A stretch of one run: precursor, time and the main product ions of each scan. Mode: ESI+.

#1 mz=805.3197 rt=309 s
-----
121.065 ... 75
149.060 ... 71
175.039 ... 76
177.055 ... 246
201.055 ... 254
312.123 ... 134
325.107 ... 288
338.139 ... 80
462.191 ... 999
643.266 ... 97
-----

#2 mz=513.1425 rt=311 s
-----
283.099 ... 81
325.110 ... 73
337.109 ... 72
351.214 ... 115
409.128 ... 47
427.142 ... 999
-----

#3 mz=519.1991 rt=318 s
-----
166.086 ... 158
204.066 ... 999
299.063 ... 60
339.135 ... 34
357.145 ... 112
-----

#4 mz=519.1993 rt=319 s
-----
136.076 ... 30
137.060 ... 42
166.086 ... 123
204.066 ... 999
299.062 ... 106
339.137 ... 32
357.144 ... 143
-----

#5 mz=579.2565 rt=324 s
-----
58.008 ... 34
64.054 ... 35
73.045 ... 35
82.933 ... 39
150.911 ... 37
301.119 ... 58
313.120 ... 113
333.823 ... 152
333.876 ... 52
361.140 ... 74
373.139 ... 166
379.128 ... 45
381.147 ... 49
397.139 ... 70
399.154 ... 48
409.140 ... 121
425.133 ... 90
427.148 ... 219
445.161 ... 339
455.145 ... 280
457.163 ... 73
469.159 ... 51
473.156 ... 456
487.172 ... 224
505.182 ... 999
-----

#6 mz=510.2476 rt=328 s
-----
137.060 ... 107
151.893 ... 31
231.174 ... 66
249.185 ... 89
277.180 ... 999
295.191 ... 95
320.223 ... 40
351.217 ... 698
369.227 ... 263
466.212 ... 113
-----

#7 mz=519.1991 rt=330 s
-----
166.086 ... 135
204.066 ... 999
339.135 ... 30
357.145 ... 105
-----

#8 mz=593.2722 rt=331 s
-----
122.060 ... 45
136.076 ... 110
136.962 ... 33
138.092 ... 49
166.086 ... 322
172.039 ... 85
174.055 ... 42
190.050 ... 525
204.066 ... 999
246.112 ... 697
271.059 ... 41
283.108 ... 93
297.123 ... 48
298.129 ... 43
301.119 ... 194
316.084 ... 55
325.118 ... 308
333.785 ... 97
333.828 ... 96
334.093 ... 110
343.128 ... 210
355.070 ... 39
357.146 ... 264
399.192 ... 383
450.536 ... 38
487.172 ... 356
-----

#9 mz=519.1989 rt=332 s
-----
166.086 ... 119
204.066 ... 999
299.062 ... 40
339.134 ... 40
357.144 ... 103
-----

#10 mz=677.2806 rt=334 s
-----
229.204 ... 61
333.809 ... 133
333.847 ... 199
456.407 ... 75
515.226 ... 324
515.296 ... 79
550.927 ... 67
670.292 ... 75
677.274 ... 999
-----

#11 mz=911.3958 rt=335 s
-----
138.091 ... 72
166.087 ... 218
329.152 ... 60
333.840 ... 104
333.881 ... 118
385.138 ... 59
402.180 ... 92
418.174 ... 96
434.173 ... 332
446.171 ... 999
466.197 ... 247
472.150 ... 228
478.201 ... 336
490.160 ... 465
492.174 ... 103
504.176 ... 110
510.189 ... 64
522.185 ... 67
542.652 ... 60
599.250 ... 494
625.229 ... 125
631.276 ... 515
639.253 ... 84
643.238 ... 571
657.255 ... 230
675.266 ... 125
746.309 ... 62
761.304 ... 93
-----

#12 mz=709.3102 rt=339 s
-----
259.144 ... 41
269.129 ... 42
287.140 ... 149
297.124 ... 48
305.149 ... 83
313.119 ... 85
333.849 ... 66
333.891 ... 91
341.114 ... 225
373.140 ... 999
601.266 ... 47
617.266 ... 31
627.244 ... 105
645.255 ... 181
659.260 ... 46
670.364 ... 48
677.287 ... 63
-----

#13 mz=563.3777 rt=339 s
-----
177.089 ... 999
193.120 ... 143
207.099 ... 941
223.130 ... 528
253.141 ... 849
271.147 ... 70
283.152 ... 175
329.194 ... 167
333.841 ... 62
333.878 ... 138
369.225 ... 95
550.804 ... 65
554.793 ... 50
-----

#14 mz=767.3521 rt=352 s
-----
295.109 ... 39
303.136 ... 46
305.150 ... 49
321.089 ... 61
339.098 ... 726
341.114 ... 78
357.110 ... 80
371.125 ... 186
389.135 ... 999
-----

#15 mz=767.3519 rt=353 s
-----
67.007 ... 30
271.184 ... 46
303.134 ... 50
305.150 ... 46
333.899 ... 80
333.941 ... 115
339.059 ... 58
339.098 ... 571
357.108 ... 66
371.125 ... 120
372.135 ... 53
389.134 ... 999
670.388 ... 47
746.390 ... 46
-----

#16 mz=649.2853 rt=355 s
-----
64.025 ... 19
82.922 ... 28
256.090 ... 25
333.952 ... 105
357.290 ... 24
358.856 ... 29
386.832 ... 29
396.140 ... 299
397.148 ... 39
517.582 ... 27
550.718 ... 26
551.169 ... 29
580.004 ... 29
610.205 ... 29
630.746 ... 26
649.283 ... 999
-----

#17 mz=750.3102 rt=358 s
-----
53.055 ... 33
177.935 ... 43
264.899 ... 42
318.030 ... 50
333.907 ... 68
333.944 ... 125
353.768 ... 47
403.385 ... 44
588.260 ... 125
670.352 ... 60
750.310 ... 999
-----

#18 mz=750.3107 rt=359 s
-----
118.848 ... 56
333.921 ... 243
333.982 ... 72
560.281 ... 69
588.257 ... 108
746.298 ... 100
750.309 ... 999
-----

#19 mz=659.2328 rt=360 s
-----
57.899 ... 21
94.972 ... 24
122.868 ... 25
185.057 ... 47
245.043 ... 63
257.115 ... 28
264.258 ... 28
267.079 ... 25
335.375 ... 29
365.120 ... 289
391.364 ... 29
411.110 ... 31
437.179 ... 118
510.553 ... 30
659.231 ... 999
-----

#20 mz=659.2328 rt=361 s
-----
87.084 ... 17
111.879 ... 18
185.043 ... 31
185.058 ... 33
201.037 ... 25
245.042 ... 44
257.113 ... 31
365.121 ... 239
437.179 ... 150
603.348 ... 20
618.589 ... 19
659.231 ... 999
-----

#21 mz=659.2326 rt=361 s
-----
90.907 ... 26
185.042 ... 36
185.058 ... 33
201.037 ... 36
207.843 ... 33
232.757 ... 27
233.101 ... 28
245.041 ... 60
253.823 ... 38
270.726 ... 29
271.817 ... 33
331.390 ... 28
333.905 ... 58
333.943 ... 75
333.994 ... 35
365.119 ... 249
373.141 ... 39
377.660 ... 30
415.323 ... 32
437.180 ... 145
483.703 ... 32
643.144 ... 34
659.231 ... 999
-----

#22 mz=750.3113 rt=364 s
-----
82.975 ... 49
99.020 ... 57
185.029 ... 61
205.097 ... 51
259.963 ... 52
333.910 ... 118
333.952 ... 104
404.021 ... 60
560.356 ... 63
588.262 ... 155
709.150 ... 62
750.310 ... 999
-----

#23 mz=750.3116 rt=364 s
-----
82.917 ... 70
104.979 ... 45
271.187 ... 50
284.827 ... 54
303.268 ... 49
333.932 ... 215
455.730 ... 55
554.972 ... 54
588.255 ... 148
703.509 ... 55
746.260 ... 79
750.309 ... 999
-----

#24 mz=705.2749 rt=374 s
-----
59.055 ... 62
82.935 ... 76
293.826 ... 75
333.898 ... 143
333.938 ... 277
421.322 ... 89
452.132 ... 150
584.180 ... 84
619.276 ... 135
661.282 ... 999
705.273 ... 628
-----

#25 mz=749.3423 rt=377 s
-----
82.916 ... 44
124.076 ... 66
130.026 ... 41
136.076 ... 106
164.071 ... 149
199.124 ... 51
227.119 ... 49
241.134 ... 109
269.129 ... 583
286.287 ... 49
287.139 ... 999
297.123 ... 82
305.834 ... 42
315.134 ... 252
329.113 ... 165
333.944 ... 83
333.986 ... 140
340.846 ... 45
357.109 ... 209
361.142 ... 71
389.134 ... 132
421.352 ... 44
550.790 ... 42
574.433 ... 53
581.244 ... 50
625.226 ... 76
643.240 ... 194
746.196 ... 52
-----

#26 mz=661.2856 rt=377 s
-----
99.003 ... 32
195.936 ... 42
261.110 ... 72
333.952 ... 78
333.991 ... 104
499.230 ... 252
550.786 ... 48
661.283 ... 999
-----

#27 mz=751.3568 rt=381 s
-----
82.929 ... 55
271.191 ... 61
287.139 ... 59
297.123 ... 189
313.119 ... 117
333.964 ... 155
341.114 ... 752
342.118 ... 76
359.124 ... 74
373.140 ... 999
421.355 ... 59
583.255 ... 56
601.264 ... 74
617.265 ... 88
627.246 ... 109
645.258 ... 353
659.270 ... 73
677.281 ... 127
746.400 ... 63
-----

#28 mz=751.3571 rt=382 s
-----
78.948 ... 55
84.972 ... 62
115.090 ... 56
167.861 ... 55
271.217 ... 67
285.124 ... 73
297.123 ... 154
313.119 ... 114
333.965 ... 130
334.004 ... 125
341.113 ... 614
343.130 ... 74
373.140 ... 999
381.795 ... 63
421.362 ... 62
467.282 ... 69
601.272 ... 144
627.246 ... 142
645.258 ... 414
677.282 ... 100
-----

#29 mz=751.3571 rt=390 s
-----
82.922 ... 37
297.124 ... 110
303.132 ... 42
313.119 ... 73
333.992 ... 124
334.034 ... 34
341.114 ... 657
359.122 ... 69
373.140 ... 999
421.383 ... 66
421.436 ... 37
484.195 ... 37
583.251 ... 43
599.249 ... 51
601.264 ... 49
627.246 ... 101
645.256 ... 249
677.292 ... 82
-----

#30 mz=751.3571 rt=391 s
-----
287.139 ... 63
297.124 ... 150
305.150 ... 58
313.119 ... 58
323.103 ... 33
333.978 ... 41
334.019 ... 89
341.113 ... 589
342.119 ... 39
359.124 ... 44
373.140 ... 999
563.271 ... 30
601.263 ... 57
617.264 ... 71
627.247 ... 96
645.254 ... 252
659.277 ... 42
677.282 ... 112
744.642 ... 38
746.366 ... 44
-----

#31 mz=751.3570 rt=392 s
-----
58.070 ... 37
65.940 ... 31
136.868 ... 31
249.723 ... 31
271.214 ... 41
287.139 ... 83
297.124 ... 145
305.152 ... 67
313.120 ... 144
333.972 ... 46
334.013 ... 123
340.991 ... 33
341.113 ... 514
359.124 ... 56
373.139 ... 999
411.489 ... 32
480.477 ... 36
601.265 ... 90
617.267 ... 41
627.247 ... 137
645.256 ... 367
659.272 ... 59
677.286 ... 129
746.345 ... 52
-----

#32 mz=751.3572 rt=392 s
-----
173.992 ... 30
259.143 ... 54
286.133 ... 54
287.140 ... 173
297.124 ... 49
305.151 ... 124
313.119 ... 109
321.898 ... 37
333.973 ... 70
334.012 ... 104
334.062 ... 34
341.113 ... 376
359.125 ... 61
373.140 ... 999
583.250 ... 52
601.267 ... 84
617.264 ... 55
627.247 ... 163
635.295 ... 36
645.256 ... 412
659.270 ... 47
677.285 ... 160
719.328 ... 60
-----

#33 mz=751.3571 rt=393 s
-----
259.145 ... 57
287.139 ... 194
297.125 ... 105
305.150 ... 111
313.119 ... 89
333.971 ... 82
334.009 ... 90
341.113 ... 330
359.124 ... 46
373.140 ... 999
583.254 ... 40
599.252 ... 67
601.266 ... 74
627.239 ... 202
645.255 ... 461
659.264 ... 44
670.388 ... 41
677.286 ... 207
719.323 ... 69
742.319 ... 38
746.388 ... 69
-----

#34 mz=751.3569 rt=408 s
-----
259.143 ... 35
287.139 ... 147
297.123 ... 50
305.150 ... 125
313.120 ... 50
341.114 ... 179
373.139 ... 999
627.245 ... 56
645.254 ... 95
677.285 ... 61
-----

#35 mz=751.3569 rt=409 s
-----
259.145 ... 36
269.127 ... 36
287.139 ... 129
297.125 ... 38
305.149 ... 88
313.117 ... 44
333.998 ... 66
334.038 ... 55
341.113 ... 154
373.140 ... 999
377.247 ... 31
421.417 ... 44
547.922 ... 33
601.267 ... 35
617.260 ... 39
627.246 ... 81
645.254 ... 135
670.423 ... 33
677.278 ... 33
746.349 ... 38
746.474 ... 48
-----

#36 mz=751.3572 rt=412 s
-----
232.801 ... 33
259.144 ... 61
287.139 ... 177
297.123 ... 72
305.150 ... 130
313.117 ... 66
333.994 ... 81
334.035 ... 53
341.112 ... 257
359.125 ... 32
373.140 ... 999
373.188 ... 58
441.414 ... 34
599.252 ... 55
615.063 ... 36
627.249 ... 78
645.254 ... 191
746.282 ... 84
-----

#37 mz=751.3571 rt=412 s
-----
82.930 ... 44
136.075 ... 39
248.017 ... 35
271.214 ... 47
287.139 ... 135
297.124 ... 46
305.152 ... 117
309.164 ... 41
333.979 ... 67
334.016 ... 107
334.080 ... 42
341.114 ... 247
359.126 ... 58
373.140 ... 999
421.401 ... 75
478.091 ... 44
601.268 ... 52
627.246 ... 75
645.258 ... 215
746.406 ... 46
-----

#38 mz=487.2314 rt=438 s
-----
64.933 ... 25
177.089 ... 55
207.100 ... 31
234.086 ... 303
266.313 ... 34
332.352 ... 39
425.235 ... 41
464.951 ... 38
487.231 ... 999
-----

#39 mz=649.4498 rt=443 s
-----
59.050 ... 42
131.107 ... 44
177.088 ... 967
193.120 ... 399
207.099 ... 467
223.130 ... 999
253.141 ... 669
269.172 ... 101
283.152 ... 43
299.182 ... 97
369.225 ... 45
-----

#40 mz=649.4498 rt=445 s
-----
59.050 ... 40
131.107 ... 53
177.088 ... 884
193.120 ... 329
207.099 ... 526
223.130 ... 999
253.141 ... 640
269.172 ... 115
283.151 ... 45
299.182 ... 96
369.226 ... 49
-----

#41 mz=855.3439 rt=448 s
-----
71.050 ... 41
85.029 ... 80
129.055 ... 36
189.128 ... 80
245.190 ... 137
329.066 ... 636
547.233 ... 999
-----

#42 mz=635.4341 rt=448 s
-----
59.050 ... 31
131.107 ... 58
163.073 ... 210
177.089 ... 999
179.104 ... 323
193.120 ... 321
207.099 ... 407
209.115 ... 75
223.130 ... 936
239.125 ... 197
251.125 ... 52
253.141 ... 432
255.157 ... 77
269.172 ... 47
285.166 ... 50
339.215 ... 37
355.209 ... 32
369.223 ... 42
-----

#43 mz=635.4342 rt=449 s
-----
59.050 ... 36
131.107 ... 58
163.073 ... 209
177.089 ... 999
179.104 ... 286
193.120 ... 302
207.099 ... 420
209.114 ... 90
223.130 ... 847
239.125 ... 187
251.125 ... 43
253.141 ... 392
255.157 ... 52
269.136 ... 35
269.172 ... 32
285.167 ... 42
293.172 ... 35
325.198 ... 31
369.225 ... 44
-----

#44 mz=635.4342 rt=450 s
-----
59.050 ... 44
131.107 ... 67
163.073 ... 213
177.089 ... 999
179.104 ... 298
193.120 ... 306
207.099 ... 419
209.115 ... 99
223.130 ... 836
239.125 ... 184
251.125 ... 37
253.141 ... 315
255.157 ... 46
269.136 ... 31
269.172 ... 32
285.167 ... 47
325.198 ... 40
369.225 ... 42
-----

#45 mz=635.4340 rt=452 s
-----
59.050 ... 36
131.107 ... 48
163.073 ... 212
177.089 ... 999
179.104 ... 283
193.120 ... 348
207.099 ... 459
209.115 ... 84
223.130 ... 775
239.125 ... 139
251.125 ... 34
253.141 ... 344
255.157 ... 52
269.136 ... 33
269.172 ... 34
285.167 ... 35
293.172 ... 38
325.199 ... 50
339.214 ... 31
369.225 ... 43
-----

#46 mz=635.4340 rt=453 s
-----
59.050 ... 34
131.107 ... 58
163.073 ... 239
177.089 ... 999
179.104 ... 290
193.120 ... 322
207.099 ... 493
209.114 ... 95
223.130 ... 827
239.125 ... 142
253.141 ... 382
255.156 ... 47
269.173 ... 38
285.167 ... 42
325.199 ... 64
339.213 ... 34
357.224 ... 31
369.228 ... 46
-----

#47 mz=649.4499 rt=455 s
-----
59.050 ... 38
131.107 ... 44
135.081 ... 43
173.096 ... 41
177.089 ... 999
193.120 ... 370
207.099 ... 569
223.130 ... 958
247.045 ... 50
253.141 ... 519
269.171 ... 61
299.182 ... 65
369.225 ... 64
381.118 ... 149
-----

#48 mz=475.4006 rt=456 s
-----
118.050 ... 207
119.053 ... 53
153.004 ... 156
155.019 ... 197
171.014 ... 999
194.030 ... 67
221.105 ... 50
223.118 ... 159
239.113 ... 407
333.945 ... 51
333.976 ... 62
391.306 ... 273
417.040 ... 43
448.231 ... 43
475.401 ... 518
-----

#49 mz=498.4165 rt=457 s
-----
153.004 ... 151
155.019 ... 185
171.014 ... 999
194.030 ... 39
221.102 ... 65
223.118 ... 145
239.113 ... 344
391.306 ... 188
475.400 ... 330
-----

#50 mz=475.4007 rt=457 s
-----
82.883 ... 38
118.051 ... 67
137.008 ... 45
153.004 ... 204
155.019 ... 215
171.014 ... 999
194.030 ... 60
204.861 ... 38
221.102 ... 65
223.117 ... 182
239.113 ... 425
275.830 ... 35
293.038 ... 46
391.306 ... 199
457.387 ... 52
475.401 ... 585
-----

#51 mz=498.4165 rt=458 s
-----
153.003 ... 176
155.019 ... 174
171.014 ... 999
194.030 ... 40
221.102 ... 68
223.118 ... 128
239.113 ... 356
391.306 ... 202
475.400 ... 306
-----

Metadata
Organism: Hibiscus sabdariffa
Acquired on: Orbitrap Fusion
Sample: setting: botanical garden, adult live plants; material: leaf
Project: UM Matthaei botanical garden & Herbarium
